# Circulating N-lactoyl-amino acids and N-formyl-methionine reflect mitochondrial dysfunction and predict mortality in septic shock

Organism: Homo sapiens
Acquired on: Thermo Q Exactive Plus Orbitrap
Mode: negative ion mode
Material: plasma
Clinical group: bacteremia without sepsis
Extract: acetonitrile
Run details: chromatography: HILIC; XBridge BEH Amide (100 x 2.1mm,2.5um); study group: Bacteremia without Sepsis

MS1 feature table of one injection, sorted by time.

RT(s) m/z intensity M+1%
305 624.339 1.5e5 -
305 191.056 1.4e5 -
305 113.036 1.3e5 -
305 306.088 1.2e5 -
305 389.085 1.2e5 -
305 313.105 1.2e5 -
305 199.007 1.1e5 -
305 394.135 1.0e5 -
305 203.068 8.2e4 -
305 145.030 6.8e4 -
307 299.098 7.2e5 -
307 401.698 6.6e5 47
307 311.666 6.3e5 42
307 133.051 4.6e5 -
307 114.020 4.2e5 -
307 494.739 3.5e5 -
307 404.708 3.1e5 37
307 147.030 2.7e5 -
307 185.105 1.0e5 -
307 89.020 9.6e4 -
307 127.051 8.2e4 -
308 112.017 5.5e5 -
308 156.027 4.5e5 -
308 196.073 4.0e5 -
308 321.080 3.5e5 -
308 101.021 2.5e5 -
308 271.067 2.4e5 -
308 185.160 2.0e5 -
308 92.005 1.4e5 -
308 92.064 1.4e5 -
308 113.064 1.3e5 -
308 215.138 1.3e5 -
308 387.122 1.2e5 -
308 200.986 1.1e5 -
308 184.069 1.1e5 -
308 182.036 9.6e4 -
308 187.097 7.4e4 -
309 155.046 6.0e5 -
309 261.059 4.9e5 -
309 117.033 4.6e5 -
309 278.118 3.8e5 -
309 270.062 3.7e5 -
309 171.066 3.7e5 -
309 375.130 3.2e5 -
309 311.110 2.9e5 -
309 267.079 2.7e5 -
309 139.051 2.4e5 -
309 201.038 2.0e5 -
309 153.059 2.0e5 -
309 317.130 1.9e5 -
309 303.112 1.7e5 -
309 171.027 1.7e5 -
309 268.067 1.3e5 -
309 226.083 1.1e5 -
309 178.048 9.4e4 -
309 84.022 9.0e4 -
309 178.072 8.1e4 -
310 225.062 7.0e5 11
310 316.116 6.6e5 -
310 117.019 5.8e5 -
310 102.046 5.1e5 -
310 99.045 5.0e5 -
310 231.082 4.8e5 -
310 107.035 4.6e5 -
310 94.039 4.1e5 -
310 77.016 3.9e5 -
310 135.048 3.1e5 -
310 110.045 2.7e5 -
310 169.070 2.6e5 -
310 204.051 2.4e5 -
310 183.061 2.3e5 -
310 86.052 2.3e5 -
310 207.051 2.2e5 -
310 159.077 2.1e5 -
310 88.040 2.1e5 -
310 381.102 1.6e5 -
310 277.087 1.5e5 -
310 546.173 1.4e5 -
310 111.009 1.4e5 -
310 76.028 1.4e5 -
310 226.057 1.3e5 -
310 182.057 1.1e5 -
310 210.071 1.0e5 -
310 152.047 8.8e4 -
310 277.033 8.2e4 -
310 94.030 7.8e4 -
310 335.129 6.6e4 -
311 76.040 6.6e5 -
311 120.057 4.6e5 -
311 409.695 3.4e5 -
311 152.056 3.1e5 -
311 81.035 3.1e5 -
311 237.091 3.0e5 -
311 99.028 2.0e5 -
311 91.004 1.9e5 -
311 114.992 1.8e5 -
311 91.059 1.7e5 -
311 110.025 1.4e5 -
311 71.050 1.3e5 -
311 86.001 1.2e5 -
311 309.132 1.1e5 -
311 347.129 1.1e5 -
311 254.060 1.0e5 -
311 124.040 7.7e4 -
312 282.119 4.4e5 -
312 288.140 3.1e5 -
312 282.084 2.7e5 -
312 135.024 2.0e5 -
312 215.068 1.7e5 -
312 262.123 1.6e5 -
312 87.020 9.6e4 -
312 135.082 9.2e4 -
312 107.045 9.0e4 -
312 339.130 8.5e4 -
312 134.978 7.5e4 -
314 217.037 4.2e5 -
314 547.169 3.9e5 -
314 159.066 3.5e5 -
314 552.192 1.9e5 -
314 205.052 1.6e5 -
314 186.077 1.6e5 -
314 162.041 1.5e5 -
314 128.010 7.5e4 -
314 143.108 6.7e4 -
314 326.146 6.5e4 -
315 378.151 6.5e5 -
315 553.189 5.8e5 17
315 259.077 5.2e5 -
315 98.007 4.8e5 -
315 310.084 4.7e5 -
315 348.140 4.5e5 -
315 321.113 3.5e5 -
315 272.993 2.8e5 -
315 251.011 2.7e5 -
315 392.088 2.7e5 -
315 193.072 2.6e5 -
315 215.025 2.5e5 -
315 371.126 2.0e5 -
315 378.140 2.0e5 -
315 408.144 1.9e5 -
315 229.085 1.5e5 -
315 133.014 1.5e5 -
315 221.042 1.3e5 -
315 377.146 1.3e5 -
315 243.055 9.0e4 -
315 165.019 8.5e4 -
315 203.104 8.4e4 -
315 144.067 7.5e4 -
315 139.043 7.0e4 -
315 164.028 6.4e4 -
315 227.005 6.4e4 -
316 143.021 1.2e5 -
316 558.211 9.8e4 -
316 157.087 6.0e4 -
317 132.067 6.4e5 -
317 347.085 6.2e5 -
317 160.089 5.5e5 -
317 353.105 3.9e5 -
317 187.098 3.6e5 -
317 559.209 3.3e5 -
317 234.135 2.8e5 -
317 312.130 2.5e5 -
317 283.141 2.1e5 -
317 145.014 1.8e5 -
317 174.041 1.8e5 -
317 318.150 1.5e5 -
317 245.043 1.2e5 -
317 289.050 7.7e4 -
317 129.092 6.9e4 -
317 156.001 5.2e4 -
317 179.137 5.0e4 -
318 183.016 5.8e5 -
318 271.006 5.4e5 -
318 189.003 4.6e5 -
318 323.079 3.7e5 -
318 353.009 3.7e5 -
318 183.029 2.2e5 -
318 331.027 1.9e5 -
318 329.099 1.8e5 -
318 283.030 1.4e5 -
318 278.981 1.0e5 -
318 211.028 1.0e5 -
318 283.264 9.2e4 -
318 322.083 7.0e4 -
318 112.017 5.7e4 -
319 315.093 4.8e5 16
319 305.023 3.6e5 -
319 144.030 3.0e5 -
319 116.972 2.4e5 -
319 209.067 1.7e5 -
319 166.984 1.1e5 -
321 159.077 6.8e5 -
321 337.125 3.4e5 -
321 308.116 2.8e5 -
321 314.136 1.7e5 -
321 180.088 1.4e5 -
321 118.969 9.5e4 -
321 116.934 5.6e4 -
321 156.012 4.6e4 -
322 157.062 4.8e5 -
